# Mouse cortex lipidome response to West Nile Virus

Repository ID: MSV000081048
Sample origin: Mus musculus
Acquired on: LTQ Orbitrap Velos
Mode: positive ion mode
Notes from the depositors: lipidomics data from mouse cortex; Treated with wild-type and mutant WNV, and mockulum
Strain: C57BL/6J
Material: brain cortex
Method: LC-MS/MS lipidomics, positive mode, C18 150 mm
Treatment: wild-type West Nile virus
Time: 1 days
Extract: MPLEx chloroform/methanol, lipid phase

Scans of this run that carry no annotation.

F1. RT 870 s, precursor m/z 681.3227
{194.994, 100} | {570.301, 16} | {663.456, 12} | {664.484, 5}

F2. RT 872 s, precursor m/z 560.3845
{290.917, 18} | {312.140, 18} | {364.363, 19} | {370.122, 16} | {403.268, 40} | {413.354, 27} | {418.266, 17} | {419.351, 57} | {430.453, 19} | {435.232, 17} | {447.288, 21} | {487.287, 100} | {501.651, 30} | {502.305, 28} | {515.390, 96} | {517.229, 22} | {522.659, 30} | {525.462, 32} | {541.201, 16} | {542.536, 65} | {543.422, 71} | {551.140, 16}

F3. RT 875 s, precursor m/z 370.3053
{99.057, 100} | {307.342, 81}

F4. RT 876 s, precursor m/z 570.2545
{104.107, 17} | {105.110, 4} | {124.937, 3} | {167.979, 32} | {184.073, 34} | {185.077, 7} | {185.990, 13} | {186.077, 3} | {227.200, 10} | {373.210, 4} | {509.204, 37} | {527.214, 13} | {570.256, 100}

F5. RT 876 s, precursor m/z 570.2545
{184.084, 8} | {509.190, 100} | {551.342, 46} | {552.315, 16} | {553.387, 7}

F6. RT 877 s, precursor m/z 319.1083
{263.046, 100} | {319.109, 35}

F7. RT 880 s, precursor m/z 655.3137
{167.979, 7} | {175.015, 12} | {181.026, 46} | {227.046, 16} | {231.077, 8} | {257.057, 8} | {283.109, 24} | {313.119, 84} | {331.130, 6} | {369.182, 64} | {487.127, 28} | {509.203, 12} | {543.189, 100} | {570.255, 21} | {599.252, 35} | {655.314, 4}

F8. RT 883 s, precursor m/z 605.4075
{247.232, 4} | {265.226, 11} | {266.178, 5} | {544.302, 10} | {546.373, 25} | {547.379, 100} | {587.394, 8}

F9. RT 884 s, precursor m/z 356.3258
{268.007, 11} | {268.921, 8} | {282.345, 6} | {320.258, 100}

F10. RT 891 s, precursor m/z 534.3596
{375.172, 14} | {376.174, 71} | {377.177, 95} | {431.236, 5} | {432.236, 46} | {433.240, 100} | {488.302, 6} | {489.303, 44} | {534.362, 7}

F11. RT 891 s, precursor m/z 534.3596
{432.218, 8} | {433.227, 18} | {488.278, 16} | {489.295, 100}

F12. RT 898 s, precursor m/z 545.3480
{167.925, 7} | {183.977, 6} | {485.202, 100} | {487.556, 7} | {528.308, 22} | {529.415, 28}

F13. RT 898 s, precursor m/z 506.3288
{120.966, 15} | {195.004, 7} | {252.826, 5} | {295.773, 5} | {309.865, 5} | {320.109, 6} | {375.153, 7} | {376.175, 53} | {377.177, 100} | {386.276, 27} | {408.257, 13} | {432.237, 18} | {433.240, 83} | {489.303, 28}

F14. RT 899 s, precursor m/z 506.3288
{146.986, 5} | {283.098, 6} | {350.131, 8} | {363.440, 6} | {386.303, 13} | {408.322, 100} | {409.311, 4} | {412.111, 5} | {426.297, 6} | {474.153, 8} | {488.164, 17} | {489.369, 44}

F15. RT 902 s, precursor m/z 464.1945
{106.845, 23} | {171.109, 21} | {171.137, 100} | {215.822, 20} | {262.300, 24} | {264.704, 19} | {351.241, 21} | {375.149, 31} | {376.160, 24} | {408.106, 58} | {447.170, 19}

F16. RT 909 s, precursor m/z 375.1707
{263.046, 49} | {319.109, 100} | {375.171, 56}

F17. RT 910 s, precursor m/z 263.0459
{95.090, 5} | {135.062, 7} | {137.162, 10} | {146.960, 10} | {149.155, 17} | {165.082, 10} | {183.099, 10} | {205.026, 7} | {245.178, 100} | {246.145, 7}

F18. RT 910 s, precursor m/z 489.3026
{320.113, 16} | {321.115, 16} | {375.172, 10} | {376.175, 70} | {377.178, 100} | {432.236, 4} | {433.240, 16}

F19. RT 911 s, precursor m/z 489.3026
{376.066, 5} | {377.117, 12} | {432.159, 28} | {433.186, 100}

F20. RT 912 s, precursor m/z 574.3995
{389.374, 100} | {431.226, 10} | {433.091, 7} | {469.346, 11} | {485.749, 6} | {487.346, 79} | {529.489, 39} | {555.332, 12} | {556.410, 56}

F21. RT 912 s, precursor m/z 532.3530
{375.172, 47} | {376.175, 100} | {431.233, 26} | {432.237, 92} | {487.296, 4} | {488.300, 38}

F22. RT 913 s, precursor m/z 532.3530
{431.226, 6} | {432.231, 20} | {487.338, 12} | {488.286, 100}

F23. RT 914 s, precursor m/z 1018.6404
{531.280, 100} | {532.184, 42}

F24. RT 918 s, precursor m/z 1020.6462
{511.315, 23} | {533.358, 47} | {534.457, 29} | {537.431, 40} | {541.515, 57} | {556.254, 10} | {599.394, 23} | {732.477, 34} | {777.573, 100} | {806.525, 15} | {839.556, 26} | {877.736, 17} | {944.544, 53} | {948.810, 50} | {975.448, 9} | {1002.333, 26} | {1003.540, 21} | {1004.200, 46} | {1005.385, 20}

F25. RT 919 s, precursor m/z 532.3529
{375.172, 100} | {431.234, 82} | {487.297, 30} | {532.354, 6}

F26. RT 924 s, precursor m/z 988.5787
{502.253, 30} | {503.439, 48} | {505.541, 42} | {506.389, 40} | {542.320, 60} | {543.290, 29} | {658.209, 62} | {666.123, 37} | {691.272, 69} | {803.673, 63} | {817.665, 36} | {825.588, 30} | {872.588, 30} | {901.723, 39} | {903.682, 91} | {932.476, 74} | {945.660, 30} | {950.236, 45} | {953.310, 34} | {956.478, 46} | {970.538, 100} | {971.715, 64}

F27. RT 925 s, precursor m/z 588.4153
{349.346, 8} | {350.269, 9} | {388.458, 14} | {401.359, 8} | {447.277, 25} | {465.297, 7} | {485.174, 51} | {487.418, 9} | {488.427, 9} | {514.374, 8} | {525.412, 29} | {527.170, 100} | {531.382, 14} | {543.190, 47} | {545.015, 35} | {547.600, 14} | {548.370, 11} | {552.507, 13} | {553.563, 12} | {569.736, 14} | {570.437, 68} | {571.537, 42}

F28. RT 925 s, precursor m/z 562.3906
{128.107, 5} | {165.031, 7} | {193.898, 4} | {232.950, 5} | {345.388, 4} | {375.165, 10} | {395.101, 31} | {396.105, 36} | {421.297, 5} | {431.230, 8} | {451.163, 37} | {452.166, 100} | {477.652, 4} | {488.184, 12} | {517.255, 4}

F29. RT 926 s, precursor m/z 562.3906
{421.367, 5} | {432.988, 6} | {451.093, 41} | {452.088, 100} | {452.748, 5} | {487.168, 5} | {488.288, 11} | {499.361, 4} | {501.187, 6} | {506.273, 7} | {517.267, 13} | {544.286, 20} | {545.206, 6}

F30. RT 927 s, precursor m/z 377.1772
{263.046, 9} | {264.050, 32} | {265.052, 45} | {320.112, 33} | {321.115, 100} | {377.178, 53}
